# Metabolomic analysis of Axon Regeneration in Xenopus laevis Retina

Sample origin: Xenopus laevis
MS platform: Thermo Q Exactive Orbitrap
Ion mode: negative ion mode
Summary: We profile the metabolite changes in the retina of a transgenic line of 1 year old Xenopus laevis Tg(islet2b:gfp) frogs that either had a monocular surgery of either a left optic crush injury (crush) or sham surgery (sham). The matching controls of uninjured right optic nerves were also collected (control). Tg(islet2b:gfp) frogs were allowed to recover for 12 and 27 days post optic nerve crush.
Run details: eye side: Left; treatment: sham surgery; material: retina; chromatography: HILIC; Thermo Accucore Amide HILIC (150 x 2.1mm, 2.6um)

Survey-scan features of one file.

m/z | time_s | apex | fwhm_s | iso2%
94.9238 | 250 | 4.5e3 | 13 | -
87.7185 | 251 | 1.6e3 | 17 | -
87.7241 | 253 | 1.8e3 | 6 | -
134.8639 | 254 | 3.3e4 | 5 | -
163.8386 | 254 | 2.8e4 | 4 | -
198.8079 | 254 | 2.0e4 | 9 | -
180.9724 | 254 | 2.0e4 | 4 | -
134.8651 | 254 | 1.9e4 | 5 | -
221.8521 | 254 | 1.1e4 | 4 | -
158.9902 | 254 | 1.1e4 | 6 | -
174.0451 | 254 | 1.1e4 | 5 | -
128.9585 | 254 | 9.4e3 | 4 | -
162.8418 | 254 | 7.4e3 | 6 | -
172.8671 | 254 | 6.4e3 | 4 | -
189.9310 | 254 | 5.4e3 | 3 | -
176.0422 | 254 | 5.2e3 | 3 | -
170.9435 | 254 | 5.2e3 | 5 | -
238.9316 | 254 | 5.2e3 | 7 | -
203.8439 | 254 | 3.5e3 | 4 | -
117.9999 | 254 | 3.4e3 | 8 | -
179.8413 | 254 | 3.3e3 | 4 | -
116.0028 | 254 | 3.2e3 | 4 | -
195.8052 | 254 | 3.0e3 | 8 | -
70.9448 | 254 | 2.8e3 | 13 | -
110.8979 | 254 | 2.7e3 | 3 | -
171.0072 | 254 | 2.6e3 | 4 | -
152.8828 | 254 | 2.6e3 | 5 | -
108.9008 | 254 | 2.5e3 | 16 | -
154.8976 | 254 | 2.1e3 | 9 | -
87.7221 | 254 | 2.0e3 | 8 | -
144.0343 | 254 | 1.8e3 | 10 | -
789.4775 | 255 | 1.9e3 | 12 | -
87.7197 | 255 | 1.5e3 | 36 | -
195.8050 | 257 | 2.0e3 | 17 | -
87.7156 | 258 | 2.0e3 | 9 | -
161.8415 | 261 | 2.8e4 | 9 | -
159.8443 | 261 | 2.1e4 | 9 | -
134.8639 | 261 | 1.8e4 | 5 | -
176.0421 | 261 | 1.0e4 | 5 | -
248.9605 | 261 | 9.5e3 | 10 | -
92.0058 | 261 | 8.7e3 | 9 | -
568.2687 | 261 | 6.4e3 | 9 | -
128.9585 | 261 | 5.4e3 | 5 | -
316.9481 | 261 | 5.3e3 | 10 | -
184.0740 | 261 | 5.0e3 | 12 | -
94.9238 | 261 | 4.6e3 | 5 | -
137.0082 | 261 | 4.3e3 | 8 | -
186.0182 | 261 | 4.1e3 | 5 | -
105.0181 | 261 | 3.7e3 | 7 | -
150.0412 | 261 | 3.2e3 | 9 | -
421.2269 | 261 | 3.1e3 | 12 | -
154.8977 | 261 | 2.5e3 | 9 | -
87.7182 | 261 | 1.9e3 | 26 | -
152.0014 | 261 | 1.8e3 | 5 | -
126.9349 | 261 | 1.4e3 | 17 | -
82.9706 | 262 | 3.6e4 | 10 | -
174.0451 | 262 | 1.5e4 | 9 | -
163.8386 | 262 | 1.3e4 | 9 | -
194.1029 | 262 | 4.9e3 | 8 | -
189.9310 | 262 | 4.6e3 | 9 | -
231.9315 | 262 | 4.4e3 | 9 | -
195.8057 | 262 | 3.3e3 | 6 | -
384.9357 | 262 | 2.0e3 | 7 | -
211.0648 | 262 | 1.8e3 | 7 | -
497.7266 | 265 | 1.4e3 | 13 | -
259.8164 | 266 | 1.1e4 | 8 | -
190.9278 | 266 | 9.4e3 | 4 | -
256.8220 | 266 | 2.6e3 | 4 | -
253.8268 | 266 | 2.3e3 | 5 | -
257.8193 | 267 | 3.1e4 | 9 | -
255.8222 | 267 | 3.0e4 | 9 | -
193.8151 | 267 | 3.0e4 | 9 | -
198.8079 | 267 | 1.5e4 | 12 | -
200.8050 | 267 | 6.6e3 | 6 | -
258.8190 | 268 | 2.7e3 | 7 | -
199.7993 | 268 | 1.6e3 | 7 | -
87.7197 | 269 | 1.7e3 | 26 | -
82.9706 | 270 | 1.9e4 | 4 | -
789.4682 | 271 | 2.2e3 | 15 | -
158.9902 | 273 | 2.1e4 | 15 | -
82.9529 | 273 | 1.6e4 | 6 | -
102.9556 | 273 | 9.6e3 | 4 | -
180.8990 | 273 | 8.4e3 | 10 | -
94.9239 | 273 | 7.1e3 | 4 | -
107.9927 | 273 | 3.7e3 | 16 | -
178.9767 | 273 | 1.9e3 | 12 | -
294.9824 | 273 | 1.5e3 | 13 | -
87.7181 | 274 | 1.5e3 | 13 | -
164.8355 | 275 | 4.1e4 | 7 | -
158.8458 | 278 | 2.2e4 | 4 | -
187.8604 | 278 | 4.5e3 | 7 | -
189.9309 | 278 | 3.6e3 | 4 | -
211.8305 | 278 | 1.9e3 | 28 | -
164.8386 | 279 | 2.9e3 | 15 | -
194.1028 | 279 | 2.2e3 | 6 | -
499.7236 | 279 | 1.8e3 | 23 | -
306.9194 | 279 | 1.4e3 | 4 | -
134.8639 | 280 | 1.3e4 | 6 | -
102.9556 | 280 | 9.8e3 | 10 | -
184.0740 | 280 | 3.4e3 | 7 | -
162.8417 | 280 | 3.3e3 | 10 | -
114.9887 | 280 | 1.7e3 | 17 | -
87.7219 | 282 | 1.5e3 | 10 | -
221.8521 | 283 | 1.3e4 | 4 | -
177.8441 | 283 | 2.4e3 | 20 | -
87.7218 | 283 | 1.7e3 | 12 | -
222.0801 | 283 | 1.5e3 | 21 | -
225.8970 | 283 | 1.4e3 | 13 | -
134.8644 | 284 | 1.3e4 | 10 | -
187.8604 | 284 | 4.7e3 | 5 | -
258.8191 | 284 | 2.3e3 | 12 | -
140.9118 | 285 | 2.6e3 | 18 | -
220.7974 | 285 | 2.4e3 | 17 | -
218.8004 | 285 | 2.2e3 | 19 | -
125.8830 | 285 | 2.2e3 | 13 | -
253.8268 | 285 | 2.1e3 | 12 | -
156.8946 | 285 | 2.1e3 | 7 | -
87.7165 | 285 | 1.6e3 | 39 | -
166.9235 | 285 | 1.5e3 | 18 | -
159.8592 | 285 | 1.5e3 | 19 | -
245.9473 | 285 | 1.4e3 | 17 | -
124.9903 | 285 | 1.4e3 | 12 | -
161.8415 | 289 | 4.1e4 | 4 | -
180.9724 | 289 | 3.4e4 | 4 | -
132.8668 | 289 | 3.1e4 | 4 | -
193.8150 | 289 | 2.9e4 | 8 | -
170.8701 | 289 | 2.9e4 | 4 | -
159.8443 | 289 | 2.7e4 | 8 | -
190.9279 | 289 | 2.5e4 | 3 | -
166.8324 | 289 | 2.4e4 | 8 | -
134.8639 | 289 | 2.4e4 | 10 | -
248.9605 | 289 | 2.3e4 | 4 | -
180.8990 | 289 | 2.2e4 | 4 | -
259.8163 | 289 | 1.6e4 | 4 | -
189.9310 | 289 | 1.2e4 | 4 | -
316.9480 | 289 | 1.2e4 | 4 | -
169.8732 | 289 | 1.1e4 | 25 | -
137.0082 | 289 | 1.0e4 | 3 | -
179.9020 | 289 | 8.9e3 | 4 | -
171.8703 | 289 | 8.8e3 | 5 | -
126.8799 | 289 | 7.0e3 | 4 | -
146.9377 | 289 | 6.5e3 | 5 | -
384.9357 | 289 | 6.0e3 | 7 | -
164.9265 | 289 | 5.2e3 | 4 | -
150.8857 | 289 | 5.2e3 | 7 | -
189.8575 | 289 | 5.1e3 | 24 | -
152.8828 | 289 | 4.8e3 | 7 | -
136.9088 | 289 | 4.7e3 | 7 | -
264.9346 | 289 | 4.4e3 | 13 | -
238.9316 | 289 | 4.3e3 | 8 | -
181.8992 | 289 | 3.6e3 | 8 | -
441.6815 | 289 | 3.4e3 | 8 | -
244.0957 | 289 | 3.3e3 | 13 | -
265.8511 | 289 | 3.3e3 | 16 | -
439.6845 | 289 | 3.2e3 | 18 | -
119.9459 | 289 | 3.2e3 | 19 | -
127.0002 | 289 | 3.0e3 | 5 | -
247.8902 | 289 | 2.7e3 | 22 | -
145.9408 | 289 | 2.6e3 | 5 | -
267.8481 | 289 | 2.5e3 | 8 | -
287.7151 | 289 | 2.4e3 | 10 | -
188.9325 | 289 | 2.4e3 | 7 | -
135.9119 | 289 | 2.3e3 | 15 | -
306.9193 | 289 | 2.2e3 | 14 | -
116.0028 | 289 | 2.0e3 | 20 | -
261.8133 | 289 | 1.9e3 | 17 | -
235.9260 | 289 | 1.9e3 | 14 | -
154.8976 | 289 | 1.8e3 | 21 | -
452.9230 | 289 | 1.8e3 | 29 | -
469.7125 | 289 | 1.7e3 | 6 | -
443.6786 | 289 | 1.6e3 | 17 | -
194.9148 | 289 | 1.6e3 | 13 | -
228.9027 | 289 | 1.6e3 | 8 | -
173.8674 | 289 | 1.6e3 | 20 | -
142.9088 | 289 | 1.5e3 | 13 | -
168.8747 | 289 | 1.4e3 | 27 | -
104.9526 | 290 | 4.1e3 | 8 | -
184.8858 | 290 | 1.9e3 | 19 | -
186.8829 | 290 | 1.4e3 | 9 | -
134.8638 | 292 | 8.9e3 | 3 | -
789.4854 | 292 | 1.4e3 | 8 | -
158.9902 | 294 | 1.5e4 | 15 | -
92.9268 | 294 | 1.5e4 | 4 | -
92.0058 | 294 | 1.1e4 | 7 | -
94.9238 | 294 | 9.4e3 | 4 | -
82.9529 | 294 | 9.2e3 | 8 | -
221.8521 | 294 | 8.5e3 | 7 | -
93.0067 | 294 | 4.7e3 | 9 | -
215.8681 | 294 | 3.8e3 | 15 | -
84.9499 | 294 | 3.5e3 | 7 | -
240.8552 | 294 | 2.3e3 | 5 | -
204.9436 | 294 | 2.2e3 | 13 | -
96.9589 | 294 | 1.9e3 | 21 | -
87.7182 | 294 | 1.9e3 | 25 | -
94.9893 | 294 | 1.4e3 | 7 | -
257.8193 | 295 | 3.0e4 | 5 | -
190.9279 | 295 | 2.3e4 | 5 | -
102.9556 | 295 | 1.9e4 | 3 | -
180.8990 | 295 | 1.8e4 | 7 | -
209.8334 | 295 | 1.5e4 | 24 | -
172.8672 | 295 | 1.5e4 | 14 | -
105.0182 | 295 | 9.0e3 | 3 | -
174.9554 | 295 | 8.6e3 | 17 | -
170.9435 | 295 | 6.2e3 | 7 | -
182.8961 | 295 | 5.9e3 | 9 | -
165.8357 | 295 | 5.1e3 | 7 | -
91.0008 | 295 | 4.7e3 | 5 | -
128.8770 | 295 | 3.5e3 | 13 | -
217.8652 | 295 | 2.9e3 | 7 | -
237.8612 | 295 | 2.7e3 | 21 | -
163.8461 | 295 | 2.7e3 | 19 | -
256.8219 | 295 | 2.7e3 | 5 | -
238.8581 | 295 | 2.6e3 | 15 | -
239.8583 | 295 | 2.2e3 | 12 | -
162.8418 | 297 | 3.5e3 | 14 | -
125.8719 | 297 | 1.5e3 | 30 | -
789.4450 | 299 | 2.2e3 | 20 | -
102.9556 | 303 | 1.6e4 | 3 | -
92.9268 | 303 | 1.5e4 | 4 | -
193.8150 | 303 | 1.3e4 | 3 | -
134.8641 | 303 | 1.3e4 | 6 | -
159.8443 | 303 | 9.5e3 | 10 | -
94.9238 | 303 | 8.6e3 | 5 | -
92.0058 | 303 | 8.3e3 | 4 | -
218.0932 | 303 | 6.7e3 | 12 | -
104.9527 | 303 | 6.5e3 | 6 | -
150.8857 | 303 | 3.5e3 | 5 | -
152.8828 | 303 | 3.4e3 | 6 | -
242.9435 | 303 | 2.9e3 | 7 | -
789.4577 | 303 | 2.5e3 | 8 | -
208.9342 | 303 | 1.7e3 | 12 | -
87.7188 | 303 | 1.4e3 | 26 | -
118.9297 | 306 | 3.9e4 | 4 | -
255.8222 | 306 | 3.9e4 | 5 | -
132.8668 | 306 | 3.9e4 | 4 | -
257.8193 | 306 | 3.5e4 | 5 | -
180.9724 | 306 | 3.4e4 | 6 | -
170.8701 | 306 | 3.2e4 | 6 | -
190.9279 | 306 | 3.1e4 | 5 | -
108.9008 | 306 | 2.8e4 | 4 | -
161.8416 | 306 | 2.3e4 | 7 | -
180.8990 | 306 | 2.3e4 | 5 | -
248.9605 | 306 | 2.2e4 | 4 | -
110.8979 | 306 | 2.1e4 | 4 | -
120.9267 | 306 | 1.6e4 | 4 | -
163.8387 | 306 | 1.6e4 | 8 | -
316.9481 | 306 | 1.1e4 | 5 | -
189.9310 | 306 | 1.0e4 | 6 | -
170.9435 | 306 | 9.6e3 | 8 | -
136.8621 | 306 | 8.7e3 | 8 | -
130.9567 | 306 | 6.9e3 | 10 | -
264.9347 | 306 | 6.1e3 | 5 | -
146.9377 | 306 | 5.9e3 | 8 | -
182.8961 | 306 | 5.8e3 | 8 | -
186.9176 | 306 | 5.7e3 | 9 | -
238.9316 | 306 | 5.1e3 | 8 | -
384.9357 | 306 | 4.4e3 | 7 | -
204.9436 | 306 | 4.2e3 | 8 | -
176.8887 | 306 | 4.0e3 | 8 | -
136.8610 | 306 | 3.9e3 | 6 | -
112.8949 | 306 | 3.9e3 | 8 | -
127.0002 | 306 | 3.8e3 | 12 | -
123.9010 | 306 | 3.7e3 | 7 | -
332.9222 | 306 | 3.6e3 | 7 | -
174.8642 | 306 | 3.6e3 | 15 | -
264.8612 | 306 | 2.9e3 | 7 | -
254.9057 | 306 | 2.8e3 | 14 | -
129.9747 | 306 | 2.6e3 | 14 | -
114.9887 | 306 | 2.0e3 | 18 | -
138.8591 | 306 | 1.8e3 | 7 | -
262.9763 | 306 | 1.8e3 | 10 | -
82.9706 | 310 | 1.7e4 | 4 | -
134.8638 | 310 | 8.2e3 | 4 | -
280.9086 | 310 | 2.4e3 | 12 | -
120.9278 | 310 | 2.1e3 | 15 | -
87.7199 | 310 | 1.6e3 | 13 | -
212.9206 | 312 | 9.0e3 | 10 | -
202.8917 | 312 | 6.8e3 | 10 | -
286.8538 | 312 | 3.3e3 | 10 | -
274.8902 | 312 | 2.6e3 | 10 | -
278.8220 | 312 | 2.2e3 | 6 | -
204.8888 | 312 | 2.1e3 | 8 | -
276.8249 | 312 | 1.5e3 | 15 | -
268.7934 | 312 | 1.5e3 | 5 | -
80.9736 | 314 | 2.4e4 | 7 | -
87.7235 | 315 | 1.4e3 | 17 | -
132.8668 | 319 | 5.9e3 | 5 | -
134.8639 | 322 | 1.0e4 | 4 | -
130.9567 | 322 | 4.5e3 | 5 | -
202.8917 | 322 | 3.9e3 | 4 | -
189.9310 | 322 | 3.4e3 | 10 | -
296.8825 | 322 | 2.8e3 | 22 | -
126.8800 | 322 | 2.5e3 | 13 | -
182.8961 | 322 | 2.2e3 | 13 | -
128.8770 | 322 | 1.8e3 | 9 | -
204.8889 | 322 | 1.4e3 | 4 | -
82.9706 | 325 | 1.7e4 | 4 | -
102.9556 | 325 | 7.9e3 | 4 | -
105.0181 | 325 | 4.8e3 | 9 | -
82.9529 | 325 | 2.8e3 | 6 | -
92.9268 | 325 | 2.7e3 | 5 | -
179.9020 | 325 | 2.5e3 | 13 | -
171.8702 | 325 | 1.5e3 | 6 | -
164.8353 | 327 | 2.1e4 | 5 | -
215.0324 | 327 | 6.2e3 | 6 | -
158.8459 | 327 | 4.1e3 | 5 | -
137.0082 | 327 | 2.7e3 | 6 | -
166.8324 | 327 | 2.3e3 | 12 | -
270.8798 | 327 | 2.2e3 | 9 | -
146.9377 | 327 | 2.1e3 | 8 | -
162.8383 | 328 | 4.0e4 | 5 | -
87.7177 | 332 | 1.4e3 | 27 | -
80.9736 | 334 | 3.9e4 | 4 | -
128.9585 | 334 | 2.2e4 | 3 | -
102.9556 | 334 | 1.7e4 | 3 | -
82.9706 | 334 | 1.5e4 | 5 | -
105.0181 | 334 | 8.6e3 | 4 | -
92.0058 | 334 | 7.9e3 | 4 | -
190.9279 | 334 | 6.4e3 | 4 | -
132.8668 | 334 | 5.9e3 | 3 | -
104.9527 | 334 | 5.4e3 | 4 | -
92.9268 | 334 | 4.7e3 | 5 | -
118.9297 | 334 | 4.5e3 | 4 | -
134.8639 | 334 | 3.9e3 | 4 | -
172.8672 | 334 | 3.7e3 | 4 | -
180.8990 | 334 | 3.1e3 | 4 | -
248.8871 | 334 | 1.9e3 | 16 | -
789.4546 | 334 | 1.4e3 | 8 | -
217.0295 | 335 | 2.1e3 | 15 | -
87.7197 | 337 | 1.4e3 | 19 | -
299.0694 | 338 | 1.6e3 | 13 | -
80.9736 | 340 | 1.7e4 | 4 | -
225.0614 | 340 | 8.6e3 | 10 | -
87.7205 | 340 | 1.6e3 | 47 | -
221.0526 | 341 | 4.0e3 | 15 | -
254.9057 | 341 | 3.8e3 | 16 | -
400.9096 | 341 | 1.7e3 | 14 | -
179.0554 | 344 | 2.4e3 | 9 | -
185.0757 | 344 | 1.4e3 | 8 | -
92.0058 | 345 | 5.9e3 | 5 | -
124.0063 | 346 | 3.0e4 | 5 | -
248.9605 | 346 | 2.6e4 | 5 | -
196.9465 | 346 | 1.4e4 | 4 | -
264.9346 | 346 | 1.3e4 | 4 | -
170.9435 | 346 | 1.2e4 | 6 | -
191.9943 | 346 | 9.9e3 | 7 | -
316.9480 | 346 | 9.4e3 | 5 | -
238.9316 | 346 | 8.7e3 | 5 | -
127.0002 | 346 | 7.2e3 | 8 | -
332.9221 | 346 | 6.0e3 | 5 | -
384.9357 | 346 | 3.6e3 | 6 | -
129.9747 | 346 | 2.0e3 | 7 | -
374.9068 | 346 | 1.6e3 | 8 | -
789.4492 | 347 | 1.5e3 | 7 | -
87.7190 | 350 | 2.2e3 | 5 | -
80.9736 | 351 | 2.1e4 | 4 | -
102.9557 | 351 | 1.4e4 | 4 | -
104.9526 | 351 | 5.2e3 | 6 | -
93.0067 | 351 | 3.8e3 | 12 | -
248.9605 | 355 | 3.7e4 | 6 | -
128.9585 | 355 | 3.7e4 | 3 | -
124.0063 | 355 | 3.4e4 | 4 | -
316.9481 | 355 | 1.8e4 | 6 | -
196.9465 | 355 | 1.7e4 | 4 | -
170.9435 | 355 | 1.6e4 | 7 | -
264.9346 | 355 | 1.5e4 | 6 | -
238.9316 | 355 | 1.3e4 | 6 | -
191.9942 | 355 | 1.2e4 | 4 | -
160.8412 | 355 | 1.2e4 | 5 | -
225.0613 | 355 | 1.1e4 | 5 | -
127.0002 | 355 | 1.1e4 | 6 | -
162.8383 | 355 | 1.1e4 | 8 | -
190.9279 | 355 | 1.1e4 | 9 | -
215.0324 | 355 | 1.1e4 | 7 | -
332.9222 | 355 | 7.9e3 | 8 | -
118.9297 | 355 | 6.9e3 | 8 | -
113.9878 | 355 | 6.7e3 | 8 | -
172.9406 | 355 | 6.4e3 | 8 | -
384.9357 | 355 | 6.4e3 | 7 | -
221.0526 | 355 | 6.3e3 | 6 | -
306.9194 | 355 | 6.3e3 | 7 | -
231.0816 | 355 | 6.1e3 | 7 | -
258.9160 | 355 | 5.6e3 | 5 | -
254.9057 | 355 | 5.3e3 | 6 | -
240.9288 | 355 | 5.2e3 | 5 | -
259.9824 | 355 | 4.8e3 | 4 | -
322.8932 | 355 | 4.7e3 | 6 | -
170.8701 | 355 | 4.7e3 | 8 | -
189.9310 | 355 | 4.6e3 | 7 | -
137.0082 | 355 | 4.5e3 | 8 | -
194.9882 | 355 | 4.3e3 | 6 | -
181.9654 | 355 | 4.2e3 | 6 | -
293.0494 | 355 | 4.2e3 | 5 | -
262.9763 | 355 | 4.1e3 | 9 | -
164.8353 | 355 | 4.1e3 | 5 | -
157.0110 | 355 | 4.0e3 | 7 | -
228.9027 | 355 | 3.9e3 | 8 | -
374.9069 | 355 | 3.7e3 | 6 | -
186.9176 | 355 | 3.5e3 | 9 | -
172.8672 | 355 | 3.5e3 | 10 | -
